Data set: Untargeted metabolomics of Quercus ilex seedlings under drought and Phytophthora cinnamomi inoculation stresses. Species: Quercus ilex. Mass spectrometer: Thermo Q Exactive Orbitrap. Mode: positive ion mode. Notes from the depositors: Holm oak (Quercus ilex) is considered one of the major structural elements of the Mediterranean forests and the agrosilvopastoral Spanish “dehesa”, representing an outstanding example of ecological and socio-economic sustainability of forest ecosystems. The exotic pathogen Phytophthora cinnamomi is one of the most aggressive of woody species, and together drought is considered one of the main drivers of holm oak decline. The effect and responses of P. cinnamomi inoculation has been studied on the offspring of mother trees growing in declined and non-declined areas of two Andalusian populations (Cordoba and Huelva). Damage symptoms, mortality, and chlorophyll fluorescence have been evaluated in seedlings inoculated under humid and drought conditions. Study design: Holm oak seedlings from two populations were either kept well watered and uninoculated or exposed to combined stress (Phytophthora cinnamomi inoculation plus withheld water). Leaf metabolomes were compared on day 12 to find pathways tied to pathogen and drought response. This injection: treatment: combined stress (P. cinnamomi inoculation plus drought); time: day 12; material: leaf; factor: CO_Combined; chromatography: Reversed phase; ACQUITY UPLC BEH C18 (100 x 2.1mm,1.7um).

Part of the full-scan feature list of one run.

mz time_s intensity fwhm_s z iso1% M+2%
467.2432 659 3.9e6 2 1 36 10
306.2763 660 6.3e6 2 1 22 -
284.2944 660 2.9e6 2 1 18 -
508.5808 660 1.5e6 3 1 32 -
367.2150 661 1.8e6 2 - - -
353.2357 661 1.6e6 2 1 22 -
463.3538 661 1.6e6 3 1 30 -
391.2837 662 1.3e7 2 1 28 -
332.2918 662 9.6e6 2 1 21 -
429.2394 662 5.3e6 2 1 28 5
310.3099 662 3.2e6 2 1 25 -
450.3570 662 2.8e6 2 1 27 -
803.5419 662 1.8e6 2 1 50 -
149.0229 662 4.0e6 18 1 8 -
813.5112 663 1.4e6 2 1 51 -
371.3149 663 2.4e6 2 1 28 -
162.9913 663 2.1e6 35 - - -
533.2844 664 2.5e6 3 1 29 -
555.2660 664 1.4e6 3 1 28 -
381.2969 665 8.4e6 2 1 22 -
162.9913 665 2.1e6 2 - - -
463.3537 666 1.4e6 2 1 29 -
481.2834 666 2.7e6 2 1 33 -
358.3074 667 1.4e6 2 - - -
536.6120 667 1.8e6 3 1 38 -
203.0523 670 1.2e7 155 - - -
173.9845 670 3.1e6 214 - - -
679.5473 670 4.9e6 2 1 43 11
217.0679 670 1.5e6 118 - - -
355.2514 677 2.0e6 2 - - -
369.2307 677 1.5e6 2 - - -
457.2706 677 2.4e6 7 1 31 -
419.3148 678 3.6e6 7 1 33 -
162.9913 678 2.2e6 17 - - -
360.3231 679 1.3e7 2 1 21 -
338.3412 679 3.8e6 2 1 24 -
149.0230 679 2.8e6 39 - - -
149.0058 681 1.4e6 21 - - -
455.3123 682 2.8e6 7 1 31 -
162.9913 684 2.3e6 3 - - -
